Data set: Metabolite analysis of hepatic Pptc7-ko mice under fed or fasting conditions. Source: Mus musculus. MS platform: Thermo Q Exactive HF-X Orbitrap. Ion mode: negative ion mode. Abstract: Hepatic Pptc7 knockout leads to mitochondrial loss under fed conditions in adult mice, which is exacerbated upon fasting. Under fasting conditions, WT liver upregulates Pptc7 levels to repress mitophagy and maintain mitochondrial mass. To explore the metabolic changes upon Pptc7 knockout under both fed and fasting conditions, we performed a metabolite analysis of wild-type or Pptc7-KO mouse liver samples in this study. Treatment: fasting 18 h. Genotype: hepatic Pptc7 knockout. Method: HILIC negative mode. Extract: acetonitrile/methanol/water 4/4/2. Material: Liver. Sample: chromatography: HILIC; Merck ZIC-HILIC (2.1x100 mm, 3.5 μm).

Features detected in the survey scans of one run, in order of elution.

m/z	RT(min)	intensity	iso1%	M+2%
292.016	10.33	1.1e6	-	-
428.562	10.33	7.5e5	-	-
217.979	10.33	7.5e5	-	-
168.963	10.33	6.9e5	-	-
350.860	10.33	6.6e5	19	-
152.001	10.33	6.5e5	-	-
195.991	10.33	6.1e5	-	-
200.053	10.34	8.7e5	-	-
154.876	10.34	7.1e5	-	-
140.907	10.34	5.8e5	-	-
280.028	10.36	1.2e6	8	-
236.953	10.37	1.9e6	22	-
295.920	10.37	8.4e5	-	-
142.998	10.37	6.2e5	-	-
170.043	10.38	3.0e6	9	-
184.028	10.38	1.9e6	-	-
262.005	10.38	1.8e6	-	-
167.931	10.38	1.0e6	-	-
373.897	10.38	8.9e5	-	-
392.907	10.38	8.8e5	-	-
155.045	10.38	6.0e5	-	-
145.050	10.40	1.5e6	-	-
351.057	10.40	1.5e6	13	-
391.908	10.41	4.5e6	-	-
310.902	10.41	4.0e6	-	-
292.891	10.41	3.6e6	-	-
370.868	10.41	2.8e6	24	-
314.930	10.41	2.3e6	-	-
210.931	10.41	1.9e6	-	-
233.924	10.41	1.8e6	13	-
286.912	10.41	1.6e6	-	-
469.885	10.41	1.1e6	24	23
159.065	10.41	9.8e5	-	-
293.891	10.41	8.3e5	-	-
311.901	10.41	8.1e5	-	-
288.909	10.41	7.9e5	-	-
413.080	10.41	7.9e5	-	-
430.835	10.41	7.8e5	38	21
393.904	10.41	6.9e5	-	-
208.934	10.42	4.7e6	-	-
315.927	10.42	1.5e6	-	-
234.921	10.42	1.2e6	-	-
114.055	10.43	2.1e6	-	-
157.013	10.43	1.0e6	-	-
124.001	10.43	5.9e5	-	-
410.563	10.44	1.5e6	40	-
187.060	10.44	1.2e6	10	-
404.104	10.44	1.2e6	-	-
143.070	10.44	6.3e5	-	-
320.092	10.45	4.4e6	11	4
244.082	10.45	7.7e5	-	-
347.103	10.45	7.2e5	-	-
267.072	10.45	5.9e5	-	-
116.024	10.46	1.5e6	-	-
145.013	10.47	5.2e6	6	-
271.004	10.47	2.0e6	-	-
283.113	10.47	1.9e6	-	-
304.027	10.47	1.8e6	-	-
189.076	10.47	1.4e6	11	-
87.986	10.47	1.2e6	-	-
134.894	10.48	5.0e6	-	-
212.065	10.48	2.8e6	8	4
154.965	10.48	2.7e6	-	-
295.097	10.48	2.4e6	13	5
136.891	10.48	1.8e6	-	-
309.094	10.48	7.9e5	-	-
226.050	10.48	6.1e5	-	-
265.067	10.48	3.5e6	10	-
140.071	10.48	1.4e6	-	-
135.970	10.48	1.0e6	-	-
158.081	10.49	4.5e6	7	-
160.061	10.49	4.2e6	7	-
112.051	10.49	3.8e6	6	-
142.050	10.49	3.3e6	-	-
228.996	10.49	1.7e6	-	-
157.011	10.49	1.4e6	-	-
224.054	10.49	1.4e6	-	-
114.091	10.49	1.1e6	-	-
184.061	10.49	6.9e5	-	-
72.992	10.49	6.6e5	-	-
135.894	10.49	6.0e5	-	-
152.985	10.50	4.8e6	-	-
116.071	10.50	2.7e6	7	-
161.913	10.50	9.5e5	-	-
310.988	10.50	7.7e5	-	-
280.049	10.51	1.5e6	-	-
165.019	10.51	1.1e6	-	-
263.070	10.51	9.2e5	-	-
196.902	10.51	7.5e5	-	-
261.072	10.51	7.1e5	-	-
300.002	10.51	6.2e5	-	-
382.075	10.52	5.8e6	17	9
391.136	10.52	7.6e5	-	-
98.060	10.52	6.1e5	-	-
216.944	10.53	1.2e6	-	-
439.999	10.53	1.1e6	-	-
270.059	10.53	8.5e5	-	-
362.021	10.53	7.9e5	-	-
344.011	10.53	7.1e5	-	-
377.120	10.54	3.3e6	18	-
210.038	10.54	2.8e6	-	-
266.033	10.54	2.7e6	-	-
285.987	10.54	1.2e6	-	-
111.946	10.54	9.9e5	-	-
108.011	10.54	9.5e5	-	-
274.015	10.54	6.5e5	-	-
402.072	10.54	6.1e5	-	-
187.288	10.54	5.9e5	-	-
189.053	10.55	2.9e6	-	-
126.055	10.55	2.1e6	-	-
272.017	10.55	1.3e6	-	-
399.102	10.55	1.2e6	-	-
227.023	10.55	9.0e5	-	-
199.022	10.55	8.6e5	-	-
231.062	10.55	8.5e5	-	-
302.099	10.55	6.5e5	-	-
100.076	10.56	4.8e6	7	-
251.052	10.56	1.4e6	-	-
414.547	10.56	1.3e6	-	-
432.576	10.56	1.1e6	34	-
808.119	10.56	9.9e5	44	-
273.034	10.56	8.9e5	-	-
168.980	10.57	2.8e6	-	-
382.100	10.57	1.4e6	-	-
417.145	10.57	9.7e5	-	-
249.055	10.57	3.5e6	-	-
91.029	10.57	1.3e6	-	-
518.100	10.57	8.8e5	43	-
188.691	10.57	7.8e5	-	-
171.077	10.57	7.5e5	-	-
187.424	10.57	7.4e5	-	-
457.169	10.59	1.8e6	-	-
291.077	10.59	1.4e6	-	-
113.023	10.59	1.2e6	-	-
260.971	10.59	1.1e6	-	-
150.033	10.59	8.6e5	-	-
231.098	10.59	8.5e5	-	-
433.539	10.59	6.8e5	35	-
358.956	10.59	6.7e5	-	-
224.041	10.59	6.3e5	-	-
143.034	10.60	2.2e6	-	-
242.051	10.60	1.6e6	-	-
265.019	10.60	1.5e6	-	-
169.007	10.60	1.3e6	-	-
346.107	10.60	1.0e6	-	-
337.101	10.60	9.6e5	-	-
111.946	10.60	9.3e5	-	-
331.084	10.60	9.1e5	-	-
517.208	10.60	6.6e5	-	-
130.050	10.61	2.0e6	-	-
215.032	10.61	8.8e5	-	-
310.102	10.62	2.1e6	14	-
87.008	10.62	1.7e6	-	-
115.039	10.62	1.6e6	-	-
119.975	10.62	1.2e6	-	-
190.015	10.62	1.1e6	-	-
281.977	10.62	3.1e6	-	-
270.109	10.62	1.8e6	-	-
580.046	10.62	1.2e6	-	-
321.049	10.62	1.1e6	-	-
305.045	10.62	8.7e5	-	-
137.986	10.62	8.7e5	18	-
204.000	10.62	7.4e5	-	-
358.097	10.62	6.9e5	-	-
348.087	10.62	6.6e5	-	-
207.937	10.62	6.6e5	-	-
399.026	10.62	6.3e5	-	-
244.130	10.62	6.2e5	-	-
103.039	10.63	4.0e6	4	-
481.050	10.63	3.0e6	14	-
560.080	10.63	2.5e6	16	-
195.905	10.63	2.5e6	8	-
213.007	10.63	1.9e6	-	-
388.045	10.63	1.8e6	22	-
191.019	10.63	1.6e6	-	-
287.803	10.63	1.1e6	-	-
165.040	10.63	8.9e5	-	-
192.911	10.63	8.8e5	-	-
101.060	10.63	8.3e5	-	-
88.987	10.63	6.8e5	-	-
226.119	10.63	6.7e5	-	-
288.432	10.63	6.4e5	-	-
251.003	10.64	4.4e6	-	-
75.008	10.64	3.4e6	-	-
85.028	10.64	3.4e6	-	-
392.565	10.64	1.7e6	33	-
250.007	10.64	1.2e6	-	-
239.003	10.64	8.7e5	-	-
272.883	10.64	8.5e5	-	-
306.940	10.64	8.5e5	-	-
204.998	10.64	8.4e5	-	-
232.082	10.64	7.8e5	-	-
246.955	10.64	7.7e5	-	-
196.902	10.64	6.4e5	-	-
175.060	10.64	6.2e5	-	-
389.516	10.65	5.3e6	34	-
273.038	10.65	4.6e6	9	-
202.978	10.65	1.7e6	-	-
310.902	10.65	1.6e6	-	-
328.981	10.65	1.2e6	-	-
